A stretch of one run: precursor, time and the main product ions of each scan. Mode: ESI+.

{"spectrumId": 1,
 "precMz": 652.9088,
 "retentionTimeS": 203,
 "ions": [[133.086, 40], [213.159, 36], [217.101, 33], [337.108, 71], [345.227, 35], [481.267, 35], [525.292, 34], [633.363, 38], [642.388, 45], [644.357, 69], [649.834, 37], [650.396, 100], [650.899, 99], [651.399, 44]]}

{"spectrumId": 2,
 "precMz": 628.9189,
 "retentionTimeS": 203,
 "ions": [[99.042, 22], [133.085, 60], [205.046, 32], [239.148, 21], [393.212, 36], [437.240, 30], [481.259, 21], [525.287, 26], [611.362, 23], [619.868, 100], [620.375, 72], [620.873, 58], [622.347, 88], [622.846, 85]]}

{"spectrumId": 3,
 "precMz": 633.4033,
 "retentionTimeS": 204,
 "ions": [[129.104, 20], [133.085, 25], [233.109, 16], [243.130, 17], [261.138, 15], [349.182, 24], [371.223, 21], [611.357, 16], [622.346, 39], [622.853, 24], [630.335, 21], [630.858, 100], [631.362, 99], [631.864, 36]]}

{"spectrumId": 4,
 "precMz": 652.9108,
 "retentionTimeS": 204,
 "ions": [[133.085, 30], [177.109, 17], [337.105, 30], [345.221, 25], [641.884, 48], [642.385, 20], [642.883, 14], [644.359, 31], [644.862, 25], [645.360, 14], [645.867, 15], [650.394, 100], [650.898, 76], [651.400, 20]]}

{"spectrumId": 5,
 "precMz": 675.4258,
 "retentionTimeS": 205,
 "ions": [[133.087, 35], [149.060, 39], [349.150, 34], [365.134, 58], [375.198, 32], [437.230, 27], [481.271, 43], [655.873, 26], [663.895, 53], [666.363, 43], [666.879, 50], [672.412, 76], [672.910, 100], [673.405, 49]]}

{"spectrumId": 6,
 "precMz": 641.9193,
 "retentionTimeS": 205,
 "ions": [[95.051, 26], [133.084, 100], [156.081, 26], [177.113, 56], [239.147, 24], [349.187, 44], [387.145, 27], [419.227, 27], [437.243, 29], [481.250, 31], [525.293, 31], [547.314, 36], [633.369, 72], [634.378, 46]]}

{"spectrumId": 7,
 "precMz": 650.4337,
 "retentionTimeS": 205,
 "ions": [[133.088, 22], [177.109, 27], [261.133, 20], [305.154, 22], [337.105, 26], [349.180, 23], [481.266, 26], [525.283, 21], [641.880, 73], [642.385, 39], [642.879, 36], [644.358, 100], [644.860, 24], [645.366, 25]]}

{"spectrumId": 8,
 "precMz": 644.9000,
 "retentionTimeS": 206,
 "ions": [[177.117, 14], [230.117, 11], [305.163, 14], [393.217, 13], [417.148, 13], [437.227, 20], [481.262, 26], [525.289, 11], [633.865, 20], [634.372, 11], [641.319, 14], [641.883, 100], [642.384, 85], [642.884, 36]]}

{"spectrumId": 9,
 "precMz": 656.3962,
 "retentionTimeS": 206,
 "ions": [[102.056, 15], [133.087, 26], [237.135, 16], [349.175, 15], [393.210, 20], [437.231, 24], [525.281, 29], [613.348, 14], [644.365, 17], [644.861, 20], [652.872, 77], [653.376, 100], [653.879, 59], [654.377, 19]]}

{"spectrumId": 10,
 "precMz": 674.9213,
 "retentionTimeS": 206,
 "ions": [[133.088, 96], [261.133, 25], [349.187, 30], [351.218, 28], [365.133, 26], [521.259, 27], [653.349, 26], [655.380, 27], [663.894, 47], [664.902, 31], [666.369, 71], [672.413, 100], [672.910, 100], [673.407, 79]]}

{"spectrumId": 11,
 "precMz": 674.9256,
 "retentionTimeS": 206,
 "ions": [[133.086, 26], [181.049, 12], [365.136, 23], [393.204, 12], [437.238, 13], [663.896, 37], [664.398, 43], [664.897, 14], [666.375, 44], [666.877, 24], [667.371, 19], [672.407, 81], [672.912, 100], [673.416, 46]]}

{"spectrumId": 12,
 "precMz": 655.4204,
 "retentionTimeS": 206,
 "ions": [[91.047, 14], [133.085, 14], [195.125, 21], [199.100, 16], [287.150, 15], [437.234, 13], [481.259, 13], [525.294, 13], [570.322, 16], [644.362, 22], [644.859, 22], [652.872, 100], [653.378, 61], [653.873, 63]]}

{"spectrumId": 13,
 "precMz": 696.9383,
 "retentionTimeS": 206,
 "ions": [[199.095, 22], [243.127, 13], [283.172, 16], [331.177, 14], [437.236, 15], [481.263, 25], [525.282, 13], [685.899, 16], [686.415, 18], [688.390, 21], [688.881, 15], [694.423, 100], [694.923, 63], [695.425, 40]]}

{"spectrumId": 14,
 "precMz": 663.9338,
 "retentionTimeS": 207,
 "ions": [[111.045, 47], [133.087, 73], [177.111, 43], [217.108, 45], [261.129, 44], [337.098, 44], [349.185, 100], [351.200, 48], [393.211, 51], [437.246, 47], [481.262, 73], [566.853, 42], [655.379, 66], [656.391, 47]]}

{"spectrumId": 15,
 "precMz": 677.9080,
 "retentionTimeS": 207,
 "ions": [[133.087, 27], [349.179, 12], [365.135, 14], [393.211, 19], [437.234, 11], [481.269, 14], [525.288, 11], [666.378, 45], [666.876, 39], [674.364, 21], [674.886, 100], [675.388, 100], [675.890, 33], [676.393, 24]]}

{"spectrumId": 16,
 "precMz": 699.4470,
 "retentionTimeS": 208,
 "ions": [[133.087, 15], [155.072, 11], [305.157, 15], [306.163, 10], [331.173, 11], [680.012, 11], [688.379, 18], [688.878, 11], [689.393, 12], [695.918, 11], [696.368, 42], [696.902, 100], [697.402, 77], [697.904, 38]]}

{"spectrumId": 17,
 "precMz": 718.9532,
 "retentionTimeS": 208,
 "ions": [[110.070, 26], [129.101, 26], [133.086, 31], [136.075, 21], [437.235, 25], [481.264, 20], [482.269, 22], [525.289, 34], [612.351, 20], [710.398, 22], [716.432, 93], [716.940, 100], [717.376, 29], [717.440, 59]]}

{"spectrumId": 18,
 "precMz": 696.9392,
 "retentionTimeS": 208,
 "ions": [[133.084, 29], [177.112, 16], [261.126, 9], [305.157, 10], [437.237, 14], [481.264, 9], [685.909, 39], [686.408, 24], [686.909, 12], [688.383, 34], [688.884, 16], [694.423, 100], [694.925, 71], [695.421, 40]]}

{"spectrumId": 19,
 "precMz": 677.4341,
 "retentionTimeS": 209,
 "ions": [[129.101, 38], [133.087, 51], [167.080, 23], [182.052, 27], [199.060, 25], [337.116, 30], [343.102, 22], [365.136, 53], [375.197, 23], [437.241, 26], [666.376, 31], [674.891, 100], [675.387, 89], [675.894, 38]]}

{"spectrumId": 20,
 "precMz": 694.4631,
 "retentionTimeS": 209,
 "ions": [[133.085, 35], [177.117, 23], [221.142, 29], [305.157, 30], [349.187, 24], [393.215, 22], [437.234, 47], [481.265, 33], [685.907, 100], [686.416, 49], [686.916, 29], [687.429, 20], [688.387, 33], [689.899, 23]]}

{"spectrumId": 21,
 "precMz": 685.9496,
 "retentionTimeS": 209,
 "ions": [[133.085, 77], [136.074, 55], [137.064, 56], [177.108, 58], [181.049, 53], [251.094, 50], [260.106, 47], [265.027, 47], [283.175, 50], [602.671, 65], [677.396, 100], [678.894, 59], [683.416, 53], [684.358, 89]]}

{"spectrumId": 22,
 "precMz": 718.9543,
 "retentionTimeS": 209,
 "ions": [[133.085, 28], [136.076, 36], [181.050, 68], [286.100, 31], [313.082, 27], [325.088, 37], [331.170, 24], [343.102, 50], [437.236, 26], [708.426, 24], [708.942, 24], [716.434, 100], [716.938, 84], [717.438, 39]]}

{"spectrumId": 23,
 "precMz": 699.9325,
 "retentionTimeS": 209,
 "ions": [[133.084, 12], [343.105, 6], [349.183, 7], [437.231, 7], [481.265, 20], [569.312, 7], [688.390, 15], [688.891, 6], [689.390, 8], [696.364, 12], [696.899, 100], [697.401, 73], [697.901, 34], [698.398, 18]]}

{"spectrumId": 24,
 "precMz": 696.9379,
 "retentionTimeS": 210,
 "ions": [[111.049, 10], [133.084, 19], [177.112, 11], [393.214, 10], [481.262, 10], [685.906, 18], [686.406, 21], [686.915, 12], [687.403, 9], [688.388, 22], [688.886, 14], [694.424, 100], [694.924, 69], [695.424, 54]]}

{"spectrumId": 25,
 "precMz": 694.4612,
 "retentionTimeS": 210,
 "ions": [[113.060, 35], [133.085, 100], [137.057, 36], [177.112, 31], [239.148, 32], [349.188, 58], [393.209, 53], [437.241, 44], [481.262, 79], [685.915, 88], [686.413, 52], [686.915, 37], [688.391, 67], [688.899, 41]]}

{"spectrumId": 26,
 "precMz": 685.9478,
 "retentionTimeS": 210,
 "ions": [[89.058, 62], [103.055, 62], [127.074, 100], [133.086, 76], [177.116, 67], [187.149, 82], [243.132, 71], [373.188, 69], [610.844, 67], [636.362, 76], [663.708, 62], [677.397, 76], [677.897, 73], [681.024, 62]]}

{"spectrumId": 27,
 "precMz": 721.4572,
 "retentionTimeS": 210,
 "ions": [[129.102, 9], [133.086, 15], [177.110, 12], [181.054, 10], [305.159, 9], [349.186, 11], [525.284, 20], [710.399, 18], [710.895, 24], [717.933, 10], [718.381, 17], [718.912, 97], [719.413, 100], [719.921, 67]]}

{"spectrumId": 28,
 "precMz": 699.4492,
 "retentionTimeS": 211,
 "ions": [[111.043, 26], [133.087, 39], [177.113, 30], [375.202, 22], [481.273, 23], [569.324, 21], [646.884, 25], [688.893, 34], [696.229, 21], [696.361, 37], [696.902, 100], [697.249, 54], [697.406, 71], [697.899, 50]]}

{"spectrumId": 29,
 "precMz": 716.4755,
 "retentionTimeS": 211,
 "ions": [[133.087, 100], [149.073, 32], [155.070, 32], [177.113, 30], [283.175, 32], [437.236, 42], [481.266, 38], [525.291, 44], [707.926, 63], [708.428, 41], [708.928, 36], [710.404, 70], [714.641, 43], [714.902, 36]]}

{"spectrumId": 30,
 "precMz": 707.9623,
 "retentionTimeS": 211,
 "ions": [[120.079, 33], [129.101, 96], [133.087, 67], [136.074, 43], [177.111, 46], [186.125, 32], [282.139, 38], [365.137, 100], [437.240, 37], [569.315, 36], [604.375, 33], [705.295, 34], [705.336, 43], [705.399, 36]]}

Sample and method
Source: Homo sapiens
Mass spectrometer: maXis
Run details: material: skin swab
Title: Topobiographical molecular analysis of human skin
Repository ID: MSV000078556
